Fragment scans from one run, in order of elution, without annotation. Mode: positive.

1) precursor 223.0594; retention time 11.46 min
- 96.9358 | 24
- 118.9461 | 8
- 118.9802 | 9
- 132.9534 | 10
- 133.0154 | 9
- 135.0283 | 9
- 140.9429 | 16
- 151.0249 | 16
- 155.9730 | 17
- 164.9460 | 9
- 165.0392 | 11
- 167.0562 | 8
- 169.0316 | 26
- 176.9869 | 11
- 177.9502 | 10
- 187.9637 | 20
- 191.0009 | 90
- 192.0011 | 42
- 196.9757 | 19
- 200.9688 | 9
- 207.0323 | 100
- 208.0207 | 12
- 208.0367 | 14
- 209.0135 | 94
- 210.0137 | 17
- 211.0085 | 14
- 214.9914 | 14

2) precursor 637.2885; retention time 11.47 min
- 459.2176 | 5
- 460.2220 | 4
- 486.2005 | 4
- 503.2398 | 5
- 535.2667 | 12
- 536.2737 | 6
- 545.2542 | 100
- 546.2566 | 37
- 547.2590 | 10
- 563.2622 | 19
- 564.2684 | 8
- 573.2491 | 35
- 574.2538 | 12
- 575.2531 | 4
- 577.2795 | 8
- 578.2793 | 3
- 605.2753 | 51
- 606.2799 | 20
- 607.2816 | 4
- 634.1506 | 8
- 635.1475 | 19

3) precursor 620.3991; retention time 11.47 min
- 125.9889 | 3
- 269.9380 | 3
- 287.9456 | 3
- 289.9417 | 6
- 290.9270 | 4
- 291.9370 | 4
- 311.9459 | 4
- 331.9539 | 10
- 333.9459 | 4
- 351.9573 | 6
- 353.9568 | 4
- 373.9656 | 4
- 393.9699 | 19
- 411.9808 | 3
- 413.9761 | 13
- 415.9716 | 13
- 455.9869 | 17
- 457.9841 | 8
- 475.9931 | 21
- 477.9887 | 36
- 478.9857 | 4
- 540.0059 | 100
- 541.0104 | 7
- 558.0173 | 29
- 559.0186 | 4

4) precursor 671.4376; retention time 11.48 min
- 115.9674 | 6
- 123.1124 | 7
- 137.0531 | 8
- 335.1820 | 100
- 336.1865 | 31
- 337.2765 | 13
- 338.2808 | 8
- 391.2070 | 79
- 392.2068 | 13
- 668.4597 | 9
- 669.4606 | 15

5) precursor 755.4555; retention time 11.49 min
- 127.0361 | 4
- 184.0164 | 5
- 184.0718 | 100
- 253.2011 | 3
- 259.1911 | 3
- 306.2877 | 3
- 307.2278 | 4
- 308.2230 | 4
- 333.2049 | 3
- 477.2702 | 3
- 478.2404 | 4
- 491.0955 | 3
- 491.2642 | 52
- 492.2611 | 10
- 505.2759 | 11
- 507.2992 | 4
- 629.4360 | 12
- 630.4386 | 6

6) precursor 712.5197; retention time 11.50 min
- 119.0859 | 6
- 133.0994 | 6
- 175.1428 | 3
- 231.2111 | 17
- 243.2069 | 8
- 248.2390 | 18
- 249.2369 | 4
- 260.2361 | 100
- 261.2381 | 20
- 262.2486 | 7
- 272.2552 | 4
- 278.2439 | 16
- 304.2655 | 3
- 502.4587 | 4
- 514.4637 | 5
- 532.4700 | 13
- 533.4753 | 3

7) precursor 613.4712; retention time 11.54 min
- 95.0834 | 13
- 105.0681 | 15
- 107.0808 | 13
- 109.0983 | 20
- 119.0846 | 14
- 121.1003 | 23
- 123.1152 | 16
- 131.0850 | 14
- 133.0984 | 13
- 135.1130 | 18
- 145.0995 | 14
- 147.1163 | 19
- 149.1327 | 14
- 159.1161 | 15
- 161.1305 | 18
- 163.1475 | 11
- 173.1321 | 32
- 175.1476 | 14
- 185.1296 | 12
- 187.1450 | 12
- 201.1639 | 13
- 259.2072 | 15
- 261.2225 | 33
- 335.2564 | 42
- 336.2552 | 16
- 337.2705 | 13
- 595.4722 | 26
- 613.4791 | 100

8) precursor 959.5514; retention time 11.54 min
- 335.2564 | 13
- 519.2891 | 8
- 681.3467 | 100
- 682.3478 | 38
- 683.3519 | 10
- 797.5157 | 12

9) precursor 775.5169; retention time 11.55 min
- 107.0844 | 7
- 109.0999 | 7
- 121.0989 | 11
- 123.1157 | 7
- 135.1143 | 8
- 145.0992 | 6
- 147.1125 | 7
- 149.1301 | 12
- 159.1166 | 9
- 161.1292 | 6
- 163.1458 | 5
- 173.1308 | 8
- 187.1450 | 5
- 243.2056 | 6
- 259.2065 | 7
- 261.2200 | 21
- 262.2234 | 6
- 303.2273 | 6
- 333.2440 | 7
- 335.2569 | 100
- 336.2636 | 26
- 337.2720 | 8
- 369.2422 | 9
- 387.2544 | 5
- 497.3084 | 5
- 595.4741 | 5
- 613.4822 | 13
- 614.4792 | 5

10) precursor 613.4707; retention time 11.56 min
- 95.0831 | 20
- 107.0841 | 29
- 109.1003 | 39
- 119.0843 | 24
- 121.0994 | 28
- 123.1156 | 20
- 131.0844 | 20
- 133.0999 | 31
- 135.1152 | 38
- 145.0999 | 28
- 147.1155 | 40
- 149.1305 | 33
- 159.1161 | 35
- 161.1312 | 34
- 163.1471 | 22
- 173.1317 | 38
- 175.1479 | 23
- 187.1464 | 24
- 259.2041 | 40
- 261.2200 | 78
- 333.2405 | 23
- 335.2572 | 100
- 336.2608 | 22
- 337.2733 | 37
- 521.4329 | 29
- 539.4451 | 19
- 595.4731 | 50
- 596.4735 | 19

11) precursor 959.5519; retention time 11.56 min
- 335.2581 | 8
- 347.0923 | 6
- 519.2932 | 5
- 681.3447 | 100
- 682.3481 | 33
- 683.3419 | 8
- 797.5201 | 10
- 798.5178 | 4

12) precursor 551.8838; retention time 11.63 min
- 105.0701 | 44
- 133.0813 | 44
- 137.1325 | 40
- 147.1190 | 66
- 157.0990 | 55
- 175.1466 | 50
- 177.1151 | 61
- 195.0930 | 66
- 305.1689 | 46
- 333.1941 | 100
- 377.2168 | 50

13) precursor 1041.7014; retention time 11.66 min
- 329.1606 | 100

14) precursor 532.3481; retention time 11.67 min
- 109.0698 | 82
- 117.0705 | 100
- 121.0614 | 75
- 165.0937 | 79

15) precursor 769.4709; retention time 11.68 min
- 137.0623 | 6
- 173.1295 | 9
- 176.9685 | 5
- 184.0723 | 23
- 218.1988 | 5
- 243.0775 | 7
- 260.2127 | 8
- 277.1852 | 5
- 311.1477 | 5
- 342.2731 | 6
- 423.2663 | 5
- 457.2269 | 5
- 489.2517 | 15
- 491.2118 | 5
- 491.2627 | 22
- 519.2937 | 13
- 520.2936 | 5
- 589.4598 | 5
- 611.4368 | 6
- 767.4719 | 100

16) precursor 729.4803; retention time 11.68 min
- 107.0813 | 7
- 109.0952 | 9
- 121.0991 | 9
- 129.0510 | 6
- 137.1312 | 8
- 149.0919 | 7
- 149.1336 | 6
- 183.0577 | 9
- 184.0730 | 100
- 185.0757 | 12
- 207.1358 | 13
- 215.1811 | 14
- 261.2219 | 9
- 275.2115 | 7
- 277.1791 | 9
- 280.2617 | 9
- 281.1792 | 6
- 307.2264 | 37
- 308.2263 | 7
- 335.2258 | 14
- 335.2586 | 7
- 341.3060 | 11
- 342.3121 | 12
- 547.4323 | 16
- 552.4990 | 12
- 587.4827 | 7
- 685.4424 | 7
- 686.4277 | 6

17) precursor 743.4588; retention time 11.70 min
- 93.0702 | 5
- 95.0817 | 5
- 104.0995 | 4
- 109.1023 | 5
- 121.0971 | 5
- 124.0817 | 4
- 133.1026 | 5
- 135.1131 | 5
- 147.1151 | 4
- 159.1207 | 6
- 184.0728 | 7
- 185.1199 | 4
- 200.1545 | 4
- 211.0569 | 4
- 213.1622 | 5
- 214.1702 | 4
- 275.2055 | 4
- 307.2240 | 6
- 307.2836 | 5
- 309.2423 | 5
- 333.2399 | 11
- 491.2545 | 18
- 492.2649 | 9
- 493.2705 | 7
- 494.2804 | 7
- 600.4236 | 4
- 629.4390 | 7
- 743.4690 | 100

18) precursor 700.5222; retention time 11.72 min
- 109.0634 | 4
- 119.0813 | 4
- 183.0403 | 5
- 184.0721 | 39
- 209.0760 | 4
- 219.2087 | 5
- 231.2051 | 4
- 233.2287 | 3
- 236.2376 | 18
- 248.2380 | 100
- 249.2415 | 23
- 250.2419 | 5
- 262.2534 | 27
- 263.2530 | 9
- 266.2451 | 17
- 267.2432 | 4
- 272.2606 | 4
- 273.2627 | 5
- 280.2651 | 6
- 291.1977 | 3
- 325.1649 | 3
- 490.4659 | 4
- 502.4580 | 10
- 503.4564 | 10
- 504.4767 | 9
- 520.4697 | 7
- 521.4601 | 4
- 682.5250 | 6

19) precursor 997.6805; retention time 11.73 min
- 335.2572 | 100
- 755.5164 | 85

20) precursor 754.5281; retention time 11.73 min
- 107.0874 | 5
- 133.0979 | 6
- 165.0866 | 5
- 184.0735 | 100
- 185.0723 | 5
- 193.1169 | 5
- 261.1421 | 7
- 277.2198 | 7
- 313.2690 | 5
- 354.2620 | 5
- 531.3964 | 10
- 532.4085 | 5
- 568.5062 | 5
- 627.4482 | 5
- 641.4451 | 5
- 657.4584 | 5
- 752.5408 | 7

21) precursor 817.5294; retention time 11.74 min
- 174.9908 | 5
- 184.0733 | 39
- 327.1357 | 5
- 479.2483 | 5
- 519.2961 | 5
- 521.3083 | 25
- 522.3026 | 7
- 537.2407 | 6
- 537.2940 | 13
- 538.3217 | 7
- 814.5225 | 8
- 815.5037 | 5
- 817.5410 | 100

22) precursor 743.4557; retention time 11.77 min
- 99.0416 | 4
- 109.0974 | 4
- 121.0989 | 5
- 127.0377 | 5
- 131.0840 | 3
- 135.1170 | 5
- 145.0467 | 6
- 149.1368 | 4
- 175.1449 | 3
- 184.0721 | 9
- 185.0351 | 7
- 203.0524 | 3
- 233.1932 | 5
- 243.0873 | 5
- 277.2216 | 3
- 307.2252 | 13
- 308.2333 | 3
- 309.2444 | 6
- 469.2733 | 6
- 491.1959 | 6
- 491.2609 | 100
- 492.2628 | 35
- 493.2203 | 6
- 493.2776 | 54
- 494.2761 | 12
- 495.2902 | 4

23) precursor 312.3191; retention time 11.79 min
- 88.0751 | 43
- 102.0901 | 100
- 130.1234 | 24
- 186.1864 | 25
- 198.1915 | 26
- 200.1986 | 45
- 218.8651 | 41

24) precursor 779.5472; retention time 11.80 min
- 119.0821 | 3
- 147.1130 | 3
- 148.1177 | 5
- 184.0726 | 100
- 241.1923 | 4
- 259.2046 | 10
- 331.2549 | 4
- 335.2610 | 4
- 341.3015 | 15
- 342.3074 | 5
- 347.2560 | 3
- 461.4059 | 3
- 615.4210 | 4
- 615.4979 | 17
- 616.4941 | 10
- 617.5027 | 4
- 643.2939 | 4
- 651.4609 | 4
- 653.4671 | 3
- 681.4658 | 3
- 722.5443 | 4
- 776.4778 | 3

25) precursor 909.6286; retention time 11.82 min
- 133.0867 | 81
- 305.9738 | 100
- 305.9975 | 81

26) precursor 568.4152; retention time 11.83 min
- 105.0679 | 24
- 107.0832 | 24
- 119.0840 | 49
- 121.0995 | 20
- 131.0836 | 25
- 133.0991 | 38
- 144.0904 | 20
- 145.0998 | 100
- 147.1143 | 26
- 157.1006 | 47
- 158.1064 | 22
- 159.1168 | 55
- 169.1004 | 29
- 171.1162 | 47
- 173.1299 | 40
- 175.1470 | 33
- 183.1163 | 43
- 185.1308 | 55
- 186.1369 | 20
- 187.1467 | 21
- 195.1153 | 34
- 196.1227 | 20
- 197.1305 | 49
- 199.1445 | 21
- 209.1311 | 41
- 211.1466 | 36
- 223.1491 | 31
- 338.2585 | 25

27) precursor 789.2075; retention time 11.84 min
- 124.9967 | 3
- 184.0725 | 100
- 185.0765 | 8
- 561.2852 | 4
- 562.2948 | 5
- 621.2312 | 7
- 621.3056 | 60
- 622.3096 | 31
- 623.3078 | 4
- 787.1707 | 3

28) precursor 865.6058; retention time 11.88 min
- 223.0914 | 90
- 623.2993 | 80
- 863.1489 | 100

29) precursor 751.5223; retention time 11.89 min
- 93.0661 | 9
- 119.0853 | 13
- 123.1138 | 8
- 133.0985 | 16
- 147.1164 | 19
- 149.0572 | 8
- 159.1216 | 12
- 161.1305 | 20
- 171.1173 | 9
- 173.1354 | 12
- 175.1491 | 8
- 185.1291 | 12
- 239.2394 | 8
- 241.1915 | 29
- 257.2446 | 10
- 259.2049 | 100
- 260.2110 | 19
- 313.2743 | 86
- 314.2708 | 19
- 333.2393 | 44
- 334.2440 | 18
- 349.2320 | 13
- 367.2216 | 8
- 375.2404 | 7
- 497.4374 | 9
- 589.4832 | 9
- 625.4377 | 23
- 627.4515 | 11

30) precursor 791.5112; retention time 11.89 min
- 184.0723 | 100
- 184.8921 | 7
- 185.0745 | 13
- 186.0725 | 10
- 187.0819 | 6
- 259.1967 | 6
- 313.2726 | 8
- 335.2551 | 6
- 497.3109 | 33
- 498.3138 | 12
- 535.2875 | 27
- 536.3007 | 6
- 621.3035 | 28
- 622.3193 | 19
- 679.4652 | 8
- 788.6152 | 6
- 789.5252 | 8

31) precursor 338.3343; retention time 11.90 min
- 93.0680 | 61
- 95.0835 | 67
- 97.0632 | 46
- 97.0999 | 57
- 100.0742 | 56
- 107.0844 | 64
- 109.0997 | 52
- 111.0781 | 60
- 111.1148 | 25
- 114.0900 | 55
- 121.0995 | 79
- 123.1161 | 19
- 125.0942 | 40
- 128.1053 | 25
- 135.1163 | 100
- 139.1114 | 27
- 142.1223 | 19
- 149.1309 | 64
- 153.1271 | 25
- 156.1361 | 17
- 163.1486 | 26
- 177.1638 | 28
- 191.1768 | 23
- 254.2500 | 16
- 254.2833 | 17
- 296.3288 | 43
- 303.3033 | 42
- 321.3130 | 35

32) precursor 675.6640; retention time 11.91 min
- 95.0838 | 3
- 97.1002 | 5
- 109.1007 | 6
- 111.1167 | 9
- 135.1164 | 11
- 139.1069 | 4
- 142.1201 | 4
- 149.1320 | 7
- 156.1361 | 3
- 163.1460 | 6
- 170.1494 | 7
- 184.0709 | 5
- 184.1680 | 4
- 191.1783 | 4
- 195.1753 | 4
- 198.1819 | 6
- 205.1920 | 4
- 226.2131 | 4
- 240.2285 | 6
- 254.2511 | 5
- 268.2625 | 4
- 282.2816 | 5
- 303.3049 | 23
- 321.3126 | 33
- 322.3145 | 5
- 338.3420 | 100
- 339.3419 | 24
- 340.3430 | 4

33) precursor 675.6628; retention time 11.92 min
- 97.1012 | 7
- 100.0731 | 4
- 107.0826 | 5
- 109.0985 | 7
- 111.0803 | 3
- 111.1163 | 8
- 114.0907 | 11
- 125.0918 | 6
- 128.1052 | 6
- 135.1151 | 10
- 139.1100 | 5
- 149.1291 | 7
- 153.1273 | 5
- 163.1479 | 8
- 170.1528 | 7
- 181.1577 | 5
- 184.1679 | 7
- 219.2110 | 5
- 226.2147 | 6
- 240.2312 | 4
- 254.2436 | 5
- 268.2606 | 5
- 303.3000 | 19
- 304.3080 | 5
- 321.3147 | 39
- 322.3180 | 10
- 338.3410 | 100
- 339.3429 | 24

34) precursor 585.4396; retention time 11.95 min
- 95.0841 | 56
- 107.0838 | 43
- 109.1001 | 58
- 119.0839 | 54
- 121.0992 | 70
- 131.0854 | 48
- 133.0992 | 100
- 135.1156 | 81
- 145.1003 | 59
- 147.1162 | 63
- 149.1312 | 49
- 159.1151 | 79
- 161.1309 | 64
- 171.1154 | 44
- 173.1317 | 51
- 175.1475 | 53
- 185.1304 | 39
- 187.1463 | 60
- 189.1634 | 42
- 213.1624 | 44
- 215.1785 | 74
- 231.1732 | 41
- 261.2213 | 61
- 307.2270 | 83
- 335.2581 | 80
- 337.2714 | 38
- 493.4047 | 42
- 567.4379 | 78

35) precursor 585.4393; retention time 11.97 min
- 93.0687 | 37
- 107.0837 | 49
- 109.0994 | 58
- 119.0846 | 43
- 121.0991 | 71
- 123.1159 | 38
- 131.0833 | 38
- 133.0994 | 75
- 135.1150 | 78
- 145.0994 | 53
- 147.1149 | 91
- 149.1312 | 63
- 159.1157 | 65
- 161.1308 | 55
- 173.1315 | 85
- 175.1467 | 48
- 187.1470 | 61
- 203.1778 | 38
- 215.1791 | 62
- 231.1737 | 38
- 233.1897 | 52
- 259.2051 | 43
- 261.2204 | 58
- 307.2268 | 93
- 335.2585 | 100
- 493.4028 | 47
- 511.4136 | 37
- 567.4398 | 77

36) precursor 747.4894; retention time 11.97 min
- 93.0686 | 7
- 105.0676 | 7
- 107.0852 | 7
- 109.0987 | 14
- 119.0842 | 7
- 121.0993 | 13
- 123.1146 | 9
- 133.0994 | 17
- 135.1156 | 19
- 145.1009 | 11
- 147.1156 | 16
- 149.1311 | 9
- 159.1149 | 13
- 161.1302 | 11
- 171.1148 | 7
- 173.1315 | 12
- 187.1483 | 9
- 215.1783 | 17
- 233.1916 | 15
- 259.2056 | 8
- 261.2212 | 23
- 307.2263 | 100
- 308.2287 | 19
- 309.2434 | 7
- 335.2579 | 61
- 336.2586 | 13
- 585.4523 | 21
- 586.4557 | 11

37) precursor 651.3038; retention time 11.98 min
- 459.2193 | 4
- 473.2314 | 5
- 503.2416 | 3
- 549.2867 | 5
- 559.2697 | 100
- 560.2712 | 35
- 561.2770 | 8
- 577.2792 | 8
- 578.2819 | 3
- 587.2660 | 19
- 588.2699 | 10
- 591.2958 | 7
- 619.2917 | 61
- 620.2946 | 27
- 621.2991 | 5

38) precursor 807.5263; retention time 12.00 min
- 159.1151 | 3
- 184.0723 | 100
- 185.0760 | 7
- 215.1781 | 4
- 233.1893 | 5
- 259.2061 | 3
- 261.2227 | 5
- 307.2263 | 18
- 308.2324 | 4
- 335.2574 | 16
- 585.4503 | 4

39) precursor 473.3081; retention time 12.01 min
- 133.0997 | 5
- 147.1167 | 5
- 169.0409 | 5
- 217.1254 | 4
- 229.0985 | 5
- 249.0668 | 46
- 250.0721 | 5
- 251.0472 | 12
- 285.2324 | 4
- 305.1280 | 62
- 306.1328 | 9
- 307.1088 | 10
- 361.1930 | 100
- 362.1942 | 32
- 363.1714 | 5
- 417.2576 | 19

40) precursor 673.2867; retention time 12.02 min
- 334.2036 | 34
- 335.2180 | 32
- 406.2476 | 17
- 509.1928 | 42
- 510.2056 | 25
- 527.2135 | 100
- 528.1594 | 19
- 528.2023 | 19
- 542.2183 | 44
- 543.2102 | 17
- 574.2063 | 17
- 628.4830 | 18
- 641.2809 | 18
- 642.2805 | 77
- 643.2916 | 79
- 644.2887 | 31
- 670.4705 | 52
- 671.4832 | 42

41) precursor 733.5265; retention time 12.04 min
- 95.0837 | 29
- 116.0525 | 16
- 118.0764 | 25
- 119.0800 | 22
- 121.1010 | 50
- 127.0343 | 17
- 131.0809 | 19
- 145.0978 | 20
- 149.1314 | 35
- 171.1161 | 40
- 179.1070 | 23
- 181.0851 | 18
- 184.0715 | 100
- 190.1290 | 18
- 203.1427 | 30
- 215.1808 | 37
- 233.1789 | 17
- 249.1825 | 18
- 275.2075 | 23
- 288.2014 | 18
- 304.2562 | 47
- 307.2329 | 20
- 308.2272 | 19
- 335.2584 | 26
- 414.2976 | 27
- 623.4286 | 34
- 730.5062 | 25
- 731.5433 | 20

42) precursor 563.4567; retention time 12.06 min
- 93.0701 | 7
- 95.0814 | 9
- 105.0688 | 6
- 107.0820 | 9
- 109.0985 | 7
- 121.0997 | 15
- 123.1147 | 12
- 131.0832 | 11
- 133.0999 | 13
- 135.1145 | 12
- 143.0835 | 7
- 145.1005 | 10
- 149.1290 | 12
- 159.1142 | 10
- 173.1310 | 8
- 174.1355 | 6
- 175.1463 | 7
- 205.2015 | 6
- 215.1783 | 49
- 217.1885 | 6
- 233.1916 | 32
- 239.2362 | 9
- 257.2427 | 9
- 307.2243 | 52
- 308.2324 | 9
- 313.2729 | 100
- 314.2786 | 27
- 545.4467 | 8

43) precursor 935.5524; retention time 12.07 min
- 127.0373 | 5
- 335.2533 | 7
- 491.2598 | 8
- 657.3487 | 36
- 658.3502 | 9
- 681.3477 | 20
- 682.3588 | 10
- 683.3621 | 6
- 769.4914 | 100
- 770.4986 | 30
- 771.5076 | 5
- 773.5197 | 9
- 774.5180 | 6
- 933.1803 | 5

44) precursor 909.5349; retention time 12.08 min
- 135.1167 | 8
- 159.1157 | 6
- 215.1744 | 9
- 233.1859 | 11
- 249.1790 | 6
- 307.2313 | 13
- 308.2322 | 6
- 313.2793 | 12
- 335.2603 | 7
- 347.0919 | 8
- 365.1042 | 9
- 405.1364 | 9
- 491.2694 | 18
- 492.2622 | 7
- 497.3048 | 7
- 519.3030 | 7
- 653.3129 | 100
- 654.3159 | 38
- 659.3634 | 37
- 660.3653 | 13
- 747.4929 | 21
- 748.3939 | 6
- 748.5173 | 13
- 769.4841 | 80
- 770.4915 | 39
- 771.4822 | 13

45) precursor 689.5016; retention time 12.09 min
- 137.1342 | 46
- 686.4371 | 100
- 687.3699 | 61
- 687.4470 | 59

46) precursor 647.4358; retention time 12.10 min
- 119.0841 | 4
- 171.1139 | 6
- 189.1309 | 7
- 207.1349 | 8
- 239.2341 | 4
- 313.1641 | 4
- 313.2729 | 9
- 335.1805 | 100
- 336.1815 | 17
- 337.1795 | 3
- 361.2360 | 4
- 391.2049 | 60
- 392.2080 | 12
- 519.4057 | 11
- 619.2853 | 5
- 645.4918 | 6

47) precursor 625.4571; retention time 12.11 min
- 393.9697 | 4
- 475.9928 | 3
- 477.9867 | 6
- 540.0049 | 14
- 541.0087 | 6
- 558.0170 | 5
- 562.2906 | 4
- 622.0290 | 100
- 622.3091 | 3
- 623.0323 | 43

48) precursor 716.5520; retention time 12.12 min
- 96.0909 | 7
- 137.0877 | 6
- 169.0205 | 6
- 184.0710 | 24
- 245.2320 | 7
- 256.2651 | 23
- 262.2515 | 37
- 263.2518 | 10
- 273.1811 | 7
- 277.1829 | 8
- 280.2625 | 74
- 281.2667 | 6
- 291.2001 | 9
- 292.1964 | 6
- 298.2744 | 49
- 299.2754 | 6
- 316.2823 | 18
- 379.2177 | 6
- 503.3801 | 6
- 518.4890 | 21
- 536.5024 | 100
- 537.5072 | 35
- 554.5186 | 42
- 555.5138 | 10
- 587.4711 | 12
- 589.4737 | 7
- 601.4540 | 8
- 602.4514 | 6

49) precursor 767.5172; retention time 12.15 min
- 105.0651 | 9
- 119.0835 | 16
- 123.1146 | 10
- 127.0392 | 9
- 133.0988 | 28
- 147.1134 | 12
- 179.1416 | 10
- 184.0714 | 10
- 185.0771 | 9
- 219.1705 | 33
- 257.1900 | 13
- 261.2210 | 10
- 275.1989 | 65
- 276.2002 | 18
- 307.2229 | 32
- 313.2740 | 64
- 314.2785 | 15
- 335.2598 | 21
- 349.2357 | 18
- 350.2442 | 10
- 491.2627 | 100
- 492.2587 | 23
- 519.2990 | 45
- 520.2932 | 11
- 587.4677 | 57
- 588.4647 | 16
- 653.4767 | 19
- 765.4777 | 13

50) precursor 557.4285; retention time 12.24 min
- 201.1631 | 56
- 211.1453 | 66
- 232.1151 | 63
- 237.1093 | 100

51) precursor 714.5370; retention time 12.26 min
- 233.2264 | 5
- 245.2246 | 4
- 250.2522 | 9
- 262.2517 | 100
- 263.2555 | 19
- 280.2632 | 10
- 504.4793 | 3
- 516.4766 | 13
- 517.4780 | 4
- 534.4870 | 9

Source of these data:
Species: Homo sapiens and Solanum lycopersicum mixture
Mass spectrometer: maXis
Material: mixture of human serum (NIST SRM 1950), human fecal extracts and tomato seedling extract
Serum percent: 0
Extract: 70/30 methanol/water, SPE Oasis HLB
Dataset: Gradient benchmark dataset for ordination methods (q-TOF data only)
